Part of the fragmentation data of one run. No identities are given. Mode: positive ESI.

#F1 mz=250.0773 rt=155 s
{98.9745, 259}
{115.0397, 238}
{128.0236, 162}
{164.9989, 180}
{214.9974, 144}
{219.0208, 166}
{232.9225, 145}
{239.9382, 156}
{241.0648, 145}
{250.0744, 999}

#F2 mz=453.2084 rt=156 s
{256.8826, 31}
{341.2929, 27}
{378.1030, 26}
{378.8471, 25}
{414.8676, 26}
{416.8622, 45}
{418.7071, 26}
{421.6802, 26}
{451.2102, 130}
{453.2093, 999}

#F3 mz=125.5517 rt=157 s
{84.9574, 265}
{88.9542, 651}
{89.9768, 309}
{106.9903, 999}
{107.9719, 425}

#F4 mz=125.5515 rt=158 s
{84.9623, 982}
{84.9857, 732}
{87.0330, 862}
{88.9538, 999}
{104.0305, 456}
{106.9447, 853}
{122.0014, 146}
{124.0323, 233}

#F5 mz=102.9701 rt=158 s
{79.0145, 247}
{84.9593, 999}
{88.0231, 714}
{88.0545, 60}
{97.0296, 548}
{102.9683, 421}

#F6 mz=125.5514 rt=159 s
{84.9584, 749}
{89.9621, 397}
{96.0335, 576}
{97.0080, 391}
{99.0041, 999}
{102.9697, 756}
{103.0220, 403}
{107.0036, 704}
{107.9737, 365}

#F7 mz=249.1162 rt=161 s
{161.0644, 16}
{183.0750, 38}
{189.0438, 38}
{196.0810, 17}
{205.0911, 55}
{207.0538, 25}
{227.1039, 159}
{233.0676, 79}
{234.0759, 16}
{249.1172, 999}

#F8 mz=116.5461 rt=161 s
{97.9944, 306}
{105.0444, 646}
{114.0440, 999}
{115.0018, 282}

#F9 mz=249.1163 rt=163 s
{152.0580, 39}
{176.8970, 44}
{183.0786, 60}
{193.0673, 42}
{196.0872, 91}
{205.0892, 85}
{227.1032, 180}
{230.9316, 46}
{233.0707, 48}
{249.1158, 999}

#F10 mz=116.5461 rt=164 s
{104.4594, 158}
{104.5261, 139}
{105.0342, 123}
{116.5460, 999}

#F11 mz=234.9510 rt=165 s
{187.0209, 115}
{191.0609, 138}
{198.9324, 283}
{209.0717, 391}
{212.9207, 135}
{216.9449, 274}
{217.1406, 182}
{219.0575, 386}
{232.9256, 120}
{234.9515, 999}

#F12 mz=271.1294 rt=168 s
{161.0657, 23}
{189.0427, 48}
{207.0570, 23}
{227.1046, 31}
{233.0706, 56}
{234.9518, 30}
{249.1170, 151}
{251.0793, 29}
{252.9649, 19}
{271.1305, 999}

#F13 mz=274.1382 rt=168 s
{89.0618, 96}
{160.9889, 84}
{219.0804, 98}
{234.9481, 168}
{248.9378, 86}
{250.9399, 125}
{251.1124, 100}
{263.1038, 125}
{272.1327, 87}
{274.1366, 999}

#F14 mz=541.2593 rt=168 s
{213.1133, 27}
{330.8784, 30}
{332.8459, 29}
{410.1488, 28}
{428.8544, 30}
{439.7769, 26}
{464.8814, 27}
{498.4970, 25}
{539.2610, 131}
{541.2618, 999}

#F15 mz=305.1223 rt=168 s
{169.0013, 149}
{233.0712, 143}
{233.9012, 109}
{251.0832, 122}
{277.0934, 339}
{282.1210, 999}
{287.1767, 166}
{288.9652, 182}
{295.1147, 111}
{303.1718, 146}

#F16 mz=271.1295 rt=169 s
{157.0829, 101}
{232.0340, 82}
{234.9549, 452}
{249.1168, 170}
{252.9652, 339}
{253.1244, 83}
{253.9705, 104}
{255.0523, 92}
{260.9158, 139}
{271.1292, 999}

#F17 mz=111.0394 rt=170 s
{74.9760, 999}
{88.0942, 263}
{91.0229, 946}
{99.0094, 210}
{100.0292, 323}

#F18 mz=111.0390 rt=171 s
{79.0186, 907}
{93.9558, 330}
{97.0313, 999}
{97.9924, 385}
{103.1372, 147}
{105.0127, 596}

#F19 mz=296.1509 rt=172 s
{181.0580, 49}
{193.0688, 58}
{202.9540, 50}
{219.0952, 36}
{240.9722, 39}
{251.1152, 37}
{263.1131, 44}
{277.0052, 34}
{294.1494, 43}
{296.1505, 999}

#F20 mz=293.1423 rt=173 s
{157.0826, 99}
{158.0926, 30}
{183.0784, 34}
{189.0415, 40}
{196.0842, 27}
{227.1002, 33}
{249.1137, 62}
{251.0719, 36}
{271.1325, 122}
{293.1436, 999}

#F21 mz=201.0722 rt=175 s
{164.1325, 39}
{169.0366, 42}
{170.9963, 33}
{177.9518, 42}
{181.0630, 46}
{184.9681, 182}
{185.9794, 61}
{188.0219, 41}
{192.9583, 45}
{201.0738, 999}

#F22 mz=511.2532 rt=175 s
{239.0829, 83}
{319.9324, 75}
{393.8225, 78}
{460.8315, 101}
{498.4910, 148}
{499.0065, 130}
{507.5012, 342}
{508.0045, 242}
{508.2321, 92}
{511.2550, 999}

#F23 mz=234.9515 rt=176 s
{146.9742, 172}
{188.9651, 170}
{191.0615, 303}
{198.9286, 162}
{206.0899, 191}
{207.0545, 205}
{209.0681, 298}
{211.9561, 174}
{219.0540, 576}
{234.9523, 999}

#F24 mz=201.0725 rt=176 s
{149.0337, 42}
{154.1265, 22}
{164.9672, 49}
{173.9267, 19}
{176.9666, 63}
{176.9876, 94}
{183.1415, 48}
{183.9122, 40}
{184.9675, 107}
{201.0732, 999}

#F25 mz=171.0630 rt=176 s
{97.1018, 235}
{106.9656, 340}
{108.9860, 264}
{130.0057, 177}
{133.9836, 206}
{134.9382, 198}
{142.9818, 224}
{150.0014, 237}
{154.9552, 374}
{171.0642, 999}

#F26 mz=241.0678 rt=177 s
{143.1061, 295}
{182.9566, 253}
{186.9215, 300}
{194.0555, 264}
{194.9109, 348}
{199.0587, 261}
{203.9134, 319}
{221.9250, 345}
{224.0602, 308}
{241.0712, 999}

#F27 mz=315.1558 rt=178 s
{139.0565, 41}
{183.0783, 52}
{189.0452, 40}
{196.0858, 68}
{233.0704, 87}
{240.1132, 65}
{251.0749, 40}
{293.1425, 164}
{294.1434, 40}
{315.1570, 999}

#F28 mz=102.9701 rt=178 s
{84.9615, 999}
{97.0311, 183}
{98.0147, 105}
{102.9700, 417}

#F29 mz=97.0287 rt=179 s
{78.9967, 999}

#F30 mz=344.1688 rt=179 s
{188.9776, 122}
{219.0844, 117}
{254.1361, 999}
{255.1400, 338}
{261.8733, 118}
{267.1054, 123}
{293.9236, 132}
{326.1680, 164}
{327.1633, 140}
{344.1716, 342}

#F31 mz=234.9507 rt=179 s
{155.9195, 79}
{188.1171, 91}
{189.0433, 77}
{191.0569, 85}
{198.9481, 162}
{209.0711, 241}
{216.9405, 332}
{217.9391, 141}
{219.0484, 220}
{234.9506, 999}

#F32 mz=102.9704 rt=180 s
{84.9627, 585}
{88.0231, 999}
{94.9876, 239}
{97.0314, 257}
{102.9700, 223}

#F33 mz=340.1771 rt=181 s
{89.0591, 22}
{199.0848, 26}
{224.9305, 15}
{290.8959, 14}
{292.9002, 21}
{304.8994, 18}
{310.9209, 22}
{325.8743, 17}
{338.1578, 16}
{340.1779, 999}

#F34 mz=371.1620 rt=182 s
{163.0301, 140}
{259.0825, 120}
{277.0939, 182}
{296.1855, 124}
{325.1206, 129}
{338.1749, 115}
{348.1582, 999}
{348.6565, 234}
{369.2162, 282}
{369.2900, 143}

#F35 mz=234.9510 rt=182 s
{104.0241, 95}
{171.0340, 87}
{180.0588, 93}
{191.0671, 92}
{194.0703, 85}
{209.0725, 127}
{212.0065, 101}
{216.9410, 126}
{219.0555, 467}
{234.9526, 999}

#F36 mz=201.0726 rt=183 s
{100.0781, 48}
{124.0459, 27}
{174.9827, 29}
{176.9548, 27}
{182.9956, 11}
{183.9824, 20}
{184.9707, 49}
{185.0563, 28}
{191.0271, 22}
{201.0739, 999}

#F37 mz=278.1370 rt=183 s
{189.0453, 122}
{207.0543, 145}
{212.9146, 158}
{237.0658, 159}
{247.0823, 165}
{251.0777, 165}
{260.9140, 223}
{266.9555, 292}
{267.0873, 131}
{278.1365, 999}

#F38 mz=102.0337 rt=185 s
{79.0182, 999}
{84.9594, 800}
{88.0232, 792}
{97.0281, 833}
{100.0331, 622}

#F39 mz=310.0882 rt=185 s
{193.0277, 271}
{217.0823, 240}
{237.0290, 236}
{254.8650, 345}
{263.1025, 246}
{269.9223, 208}
{301.0712, 238}
{301.9111, 212}
{308.1461, 252}
{310.0885, 999}

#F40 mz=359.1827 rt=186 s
{177.1147, 99}
{251.0792, 80}
{262.1181, 91}
{262.9107, 93}
{277.0982, 100}
{280.9279, 81}
{331.2212, 77}
{338.1790, 89}
{351.2082, 191}
{359.1819, 999}

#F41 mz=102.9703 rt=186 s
{79.0197, 206}
{84.9572, 866}
{88.0238, 999}
{97.0280, 502}
{100.0379, 375}
{102.9702, 848}

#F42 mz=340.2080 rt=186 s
{89.0613, 601}
{102.0653, 346}
{133.0861, 999}
{155.0946, 302}
{177.1126, 295}
{221.1369, 385}
{249.0218, 326}
{256.8755, 275}
{282.9028, 275}
{284.8591, 277}

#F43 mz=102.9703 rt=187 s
{84.9598, 999}
{84.9973, 147}
{88.0242, 292}
{102.9719, 281}

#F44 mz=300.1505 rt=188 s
{81.0708, 72}
{181.0503, 94}
{200.8793, 80}
{204.9125, 74}
{209.0431, 74}
{221.0663, 92}
{234.9123, 76}
{272.2244, 71}
{278.1324, 82}
{300.1525, 999}

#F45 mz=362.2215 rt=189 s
{89.0608, 739}
{133.0878, 860}
{134.0873, 292}
{155.1017, 228}
{163.0792, 175}
{168.1084, 196}
{177.1133, 999}
{199.1264, 246}
{221.1337, 253}
{265.1639, 277}

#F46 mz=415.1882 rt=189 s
{189.0458, 162}
{207.0533, 114}
{233.0728, 195}
{251.0857, 208}
{277.0919, 135}
{348.1597, 108}
{381.1945, 109}
{389.8915, 74}
{392.1869, 999}
{392.6883, 296}

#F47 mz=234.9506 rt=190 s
{151.0599, 90}
{182.9240, 118}
{191.0537, 94}
{194.9031, 101}
{198.9285, 113}
{207.0576, 253}
{209.0695, 267}
{216.9477, 112}
{219.0526, 278}
{234.9520, 999}

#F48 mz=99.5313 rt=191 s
{88.0258, 999}
{97.0278, 447}

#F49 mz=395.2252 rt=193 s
{89.0607, 660}
{131.0670, 154}
{133.0871, 999}
{166.0950, 300}
{177.1108, 268}
{188.1017, 342}
{221.1367, 238}
{254.1431, 166}
{273.8549, 138}
{283.1758, 299}

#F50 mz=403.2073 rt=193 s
{89.0610, 169}
{133.0855, 144}
{173.0817, 86}
{196.0867, 87}
{233.0695, 149}
{240.1123, 63}
{262.1266, 82}
{381.1893, 72}
{395.2354, 86}
{403.2105, 999}

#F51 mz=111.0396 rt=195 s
{79.0174, 578}
{82.0185, 299}
{87.0504, 279}
{88.0231, 999}
{91.0290, 242}
{95.9652, 48}
{97.9846, 276}
{109.0319, 322}

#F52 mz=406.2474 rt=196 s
{89.0602, 611}
{102.0666, 90}
{133.0854, 999}
{155.1059, 92}
{164.1216, 86}
{177.1103, 509}
{221.1382, 398}
{232.9312, 77}
{305.8677, 97}
{398.8671, 99}

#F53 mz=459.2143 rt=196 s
{181.0444, 195}
{207.0554, 240}
{233.0707, 258}
{251.0783, 322}
{383.1784, 160}
{392.6971, 238}
{414.7043, 165}
{425.2145, 390}
{436.2125, 999}
{436.7158, 602}

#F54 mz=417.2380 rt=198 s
{177.1137, 999}
{233.0796, 983}
{318.7505, 901}
{328.1026, 983}
{343.8472, 885}
{350.8706, 950}
{388.8994, 991}
{389.8870, 942}
{396.8606, 950}
{406.8551, 942}

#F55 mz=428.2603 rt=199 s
{89.0594, 618}
{102.0674, 74}
{131.0697, 60}
{133.0859, 999}
{134.0878, 74}
{177.1126, 452}
{199.1251, 72}
{221.1403, 82}
{239.1478, 57}
{283.1715, 77}

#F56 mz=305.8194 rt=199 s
{149.1324, 47}
{207.0500, 81}
{218.0993, 92}
{233.0686, 111}
{235.0416, 51}
{251.0843, 51}
{277.0940, 85}
{302.1212, 56}
{303.1084, 59}
{305.8212, 999}

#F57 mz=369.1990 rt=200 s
{89.0602, 62}
{211.9543, 66}
{233.0820, 73}
{241.0065, 43}
{280.1084, 44}
{289.9700, 43}
{327.1558, 47}
{367.2061, 142}
{367.2933, 50}
{369.1983, 999}

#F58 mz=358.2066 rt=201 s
{89.0581, 370}
{102.0663, 394}
{133.0860, 394}
{141.0938, 356}
{149.0996, 525}
{173.0976, 363}
{177.1130, 553}
{261.8710, 415}
{271.9224, 999}
{306.8458, 377}

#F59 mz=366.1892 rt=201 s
{133.0845, 248}
{191.0580, 139}
{193.9422, 132}
{225.0655, 118}
{251.8553, 124}
{321.1155, 115}
{321.1452, 119}
{336.2047, 118}
{348.8185, 236}
{366.1904, 999}

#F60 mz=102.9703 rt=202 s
{84.9595, 999}
{88.0226, 378}
{102.9680, 126}

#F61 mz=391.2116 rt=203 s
{89.0594, 36}
{103.0753, 71}
{166.0852, 27}
{354.8804, 31}
{372.8916, 50}
{380.2228, 28}
{388.7002, 60}
{388.8943, 29}
{389.2468, 32}
{391.2101, 999}

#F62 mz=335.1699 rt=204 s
{174.0692, 91}
{189.0431, 92}
{207.0516, 50}
{233.0692, 170}
{240.1116, 59}
{251.0824, 54}
{262.1241, 98}
{277.0958, 122}
{333.0638, 364}
{335.1688, 999}

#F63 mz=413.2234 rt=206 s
{103.0780, 24}
{177.1147, 32}
{283.1689, 37}
{332.8540, 28}
{385.0463, 69}
{388.8916, 27}
{396.8849, 36}
{410.7142, 57}
{411.2187, 39}
{413.2253, 999}

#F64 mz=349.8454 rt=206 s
{133.0871, 30}
{189.0449, 78}
{196.0827, 40}
{207.0566, 51}
{233.0693, 83}
{251.0824, 81}
{271.1341, 31}
{277.0981, 119}
{321.1215, 35}
{349.8461, 999}

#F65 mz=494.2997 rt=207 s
{87.0468, 106}
{89.0599, 529}
{133.0860, 999}
{175.0958, 65}
{177.1138, 482}
{178.1139, 61}
{199.1239, 94}
{219.1162, 69}
{221.1382, 184}
{397.2418, 92}

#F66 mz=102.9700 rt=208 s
{79.0195, 104}
{83.0116, 157}
{84.9609, 999}
{87.9720, 177}
{90.0213, 180}
{102.9704, 383}

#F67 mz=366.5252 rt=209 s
{174.0719, 102}
{189.0422, 106}
{207.0578, 124}
{233.0683, 317}
{240.1086, 125}
{251.0758, 155}
{262.1228, 65}
{277.0949, 219}
{283.1733, 61}
{364.8550, 999}

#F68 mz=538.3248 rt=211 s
{89.0604, 323}
{133.0853, 999}
{175.0977, 100}
{177.1114, 504}
{199.1279, 85}
{221.1392, 262}
{239.1465, 97}
{243.1507, 85}
{265.1628, 79}
{283.1732, 112}

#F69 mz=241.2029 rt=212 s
{81.0784, 82}
{95.0891, 105}
{123.1158, 164}
{124.1157, 86}
{142.0746, 81}
{211.9569, 79}
{213.9332, 79}
{221.9345, 79}
{234.0984, 116}
{241.2047, 999}

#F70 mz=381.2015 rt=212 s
{89.0606, 419}
{133.0866, 619}
{177.1055, 139}
{189.0441, 122}
{207.0548, 153}
{221.1381, 138}
{233.0701, 158}
{251.0804, 203}
{379.1958, 999}
{381.2063, 273}

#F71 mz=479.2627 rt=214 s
{309.1139, 46}
{428.8518, 52}
{431.9958, 47}
{446.8588, 47}
{468.2775, 57}
{476.2581, 114}
{476.7593, 114}
{477.2534, 67}
{477.2827, 53}
{479.2668, 999}

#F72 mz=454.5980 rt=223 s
{89.0600, 518}
{133.0862, 999}
{166.0869, 195}
{175.0970, 209}
{177.1132, 576}
{178.1156, 184}
{188.1046, 181}
{221.1448, 148}
{265.1624, 154}
{283.1778, 242}

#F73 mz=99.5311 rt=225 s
{99.0064, 469}
{99.5309, 999}

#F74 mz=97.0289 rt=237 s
{97.0072, 999}

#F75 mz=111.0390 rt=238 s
{79.0167, 87}
{79.1122, 113}
{87.0040, 90}
{88.0223, 999}
{89.0245, 90}
{91.0262, 209}
{96.0055, 100}
{97.0305, 651}
{100.0315, 83}
{109.0382, 215}

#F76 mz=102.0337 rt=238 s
{84.9599, 999}
{99.5323, 337}

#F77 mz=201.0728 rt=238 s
{123.1154, 81}
{162.9268, 96}
{174.0517, 80}
{178.1085, 54}
{183.1005, 51}
{201.0740, 999}

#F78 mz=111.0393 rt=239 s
{74.9755, 112}
{79.0176, 624}
{88.0241, 999}
{88.9098, 46}
{91.0260, 127}
{96.0059, 139}
{97.0275, 613}
{99.0135, 192}
{100.0376, 171}

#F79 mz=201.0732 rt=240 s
{97.9034, 73}
{145.9419, 94}
{176.9798, 88}
{178.9490, 177}
{182.9349, 102}
{183.9740, 103}
{201.0720, 999}

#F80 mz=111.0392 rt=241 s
{74.9761, 163}
{79.0176, 276}
{87.0016, 298}
{88.0228, 999}
{88.0447, 257}
{91.0997, 74}
{93.0261, 65}
{93.0461, 238}
{97.0300, 281}
{111.0397, 295}

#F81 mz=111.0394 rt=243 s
{87.0053, 702}
{88.0304, 999}
{97.0306, 516}
{99.0117, 593}
{100.0282, 421}

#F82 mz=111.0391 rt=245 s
{79.0189, 209}
{80.0245, 156}
{87.0009, 148}
{88.0243, 999}
{96.0087, 206}
{97.0289, 626}
{99.0124, 151}
{100.0120, 158}
{100.0325, 291}
{109.0352, 184}

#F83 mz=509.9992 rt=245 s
{89.0573, 570}
{133.0838, 751}
{177.1092, 728}
{212.1202, 493}
{394.2083, 538}
{451.9483, 754}
{453.9638, 496}
{480.4926, 541}
{498.9862, 409}
{507.4932, 999}

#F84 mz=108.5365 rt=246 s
{79.0219, 940}
{88.0249, 856}
{89.9612, 398}
{97.0266, 999}
{100.0339, 934}

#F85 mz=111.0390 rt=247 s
{79.0755, 130}
{88.0224, 376}
{99.0129, 999}

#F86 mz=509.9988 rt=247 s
{89.0590, 94}
{177.1128, 107}
{238.9583, 182}
{436.9328, 101}
{460.4841, 145}
{480.4803, 201}
{498.4950, 562}
{498.9931, 91}
{507.5029, 999}
{507.9969, 240}

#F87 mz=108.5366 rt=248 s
{87.0040, 659}
{88.0238, 999}
{89.9635, 605}
{90.9563, 447}
{90.9736, 257}
{97.0290, 787}

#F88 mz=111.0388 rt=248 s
{79.0168, 367}
{87.0015, 249}
{88.0228, 999}
{91.0290, 383}
{93.9843, 501}
{96.0086, 375}
{99.0141, 469}
{109.0459, 485}

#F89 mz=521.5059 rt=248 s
{189.0417, 212}
{251.0782, 217}
{451.4752, 161}
{498.4907, 485}
{507.5011, 999}
{510.5836, 156}
{511.4654, 176}
{516.4888, 173}
{519.2974, 190}
{519.8136, 206}

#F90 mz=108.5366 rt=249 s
{88.0254, 999}
{90.8816, 45}
{97.0338, 247}
{99.0115, 243}
{100.0263, 293}

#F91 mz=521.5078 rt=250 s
{207.0529, 357}
{233.0621, 174}
{498.4934, 449}
{500.4844, 150}
{500.6044, 136}
{507.5023, 999}
{508.0048, 275}
{514.4434, 149}
{516.5040, 203}
{519.3080, 142}

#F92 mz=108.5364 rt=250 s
{79.0187, 517}
{86.0107, 404}
{88.0215, 999}
{89.1244, 354}
{91.0253, 571}
{97.0302, 448}
{100.0304, 605}

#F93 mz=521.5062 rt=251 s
{89.0613, 281}
{207.0517, 335}
{251.0782, 264}
{310.9128, 175}
{386.4763, 175}
{395.4832, 253}
{472.7618, 166}
{498.4919, 797}
{507.4957, 999}
{507.9998, 199}

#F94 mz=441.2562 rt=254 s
{232.7573, 338}
{279.1800, 301}
{316.8977, 329}
{336.8819, 301}
{399.8658, 341}
{415.1880, 298}
{421.2827, 301}
{432.3421, 291}
{438.7457, 410}
{441.2519, 999}

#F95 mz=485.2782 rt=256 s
{89.0590, 537}
{222.0807, 403}
{330.3968, 520}
{350.8692, 462}
{393.8325, 631}
{428.8490, 651}
{429.8667, 631}
{447.8676, 605}
{464.8706, 999}
{482.7943, 543}

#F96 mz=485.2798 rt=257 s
{103.0748, 182}
{147.0964, 234}
{333.8519, 158}
{370.8809, 194}
{428.8532, 163}
{441.4063, 172}
{446.8646, 166}
{464.8704, 286}
{482.7773, 151}
{485.2863, 999}

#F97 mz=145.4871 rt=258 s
{99.0025, 96}
{115.9655, 116}
{133.9781, 999}
{135.9732, 20}
{142.9873, 152}

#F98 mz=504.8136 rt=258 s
{117.0900, 640}
{133.0926, 999}
{218.1010, 617}
{227.1048, 679}
{266.8356, 628}
{303.3793, 724}
{398.8716, 786}
{410.1832, 628}
{498.4899, 763}
{504.8072, 758}

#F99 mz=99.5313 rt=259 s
{79.0164, 234}
{80.9922, 625}
{82.0212, 182}
{88.0244, 999}
{91.0472, 81}
{97.0301, 515}

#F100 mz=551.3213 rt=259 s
{115.9601, 48}
{117.0900, 48}
{147.1036, 59}
{493.7950, 52}
{524.7658, 57}
{537.1256, 69}
{539.5184, 48}
{548.8434, 62}
{549.3331, 84}
{551.3223, 999}

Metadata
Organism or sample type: Homo sapiens
Instrument: maXis
Clinical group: healthy
Material: facial skin swab
Extract: ethanol-water 1:1
Method: C18 reverse phase, ESI positive, maXis
Dataset: Shiseido skin samples
